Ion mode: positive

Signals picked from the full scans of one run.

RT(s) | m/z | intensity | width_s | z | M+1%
87 | 114.967 | 1.1e1 | 4 | - | -
88 | 461.983 | 3.9e1 | 2 | - | -
88 | 431.959 | 1.8e1 | 3 | - | -
88 | 320.150 | 1.3e1 | 4 | - | -
88 | 123.013 | 1.1e1 | 5 | - | -
88 | 451.995 | 2.4e1 | 4 | - | -
88 | 187.028 | 1.0e1 | 3 | - | -
89 | 143.036 | 4.2e1 | 4 | - | -
89 | 185.014 | 2.1e1 | 3 | - | -
89 | 244.991 | 1.1e1 | 3 | - | -
89 | 141.020 | 3.7e1 | 4 | - | -
89 | 222.069 | 3.6e1 | 5 | - | -
89 | 406.159 | 3.2e1 | 3 | - | -
89 | 435.978 | 2.1e1 | 4 | - | -
89 | 293.582 | 1.4e1 | 3 | - | -
89 | 116.074 | 1.0e1 | 6 | - | -
90 | 215.021 | 4.8e1 | 3 | - | -
90 | 147.034 | 4.4e1 | 3 | - | -
90 | 175.029 | 4.3e1 | 3 | - | -
90 | 391.995 | 2.6e1 | 4 | - | -
90 | 874.953 | 2.0e1 | 2 | - | -
90 | 436.989 | 1.7e1 | 3 | - | -
90 | 589.080 | 9.1e0 | 4 | - | -
90 | 439.981 | 4.2e1 | 4 | - | -
90 | 157.020 | 4.2e1 | 4 | - | -
90 | 187.115 | 1.9e1 | 6 | - | -
90 | 322.590 | 1.6e1 | 4 | - | -
91 | 201.961 | 3.8e1 | 6 | - | -
91 | 229.159 | 4.9e1 | 4 | - | -
91 | 113.967 | 3.6e1 | 13 | - | -
91 | 263.962 | 3.3e1 | 5 | - | -
91 | 346.129 | 2.5e1 | 3 | - | -
93 | 114.974 | 1.2e1 | 4 | - | -
93 | 188.095 | 1.5e1 | 3 | - | -
93 | 153.043 | 1.5e1 | 4 | - | -
94 | 158.012 | 1.3e1 | 4 | - | -
94 | 256.139 | 2.0e1 | 5 | - | -
94 | 102.013 | 9.1e0 | 3 | - | -
95 | 332.136 | 1.5e1 | 7 | - | -
95 | 145.931 | 1.2e1 | 4 | - | -
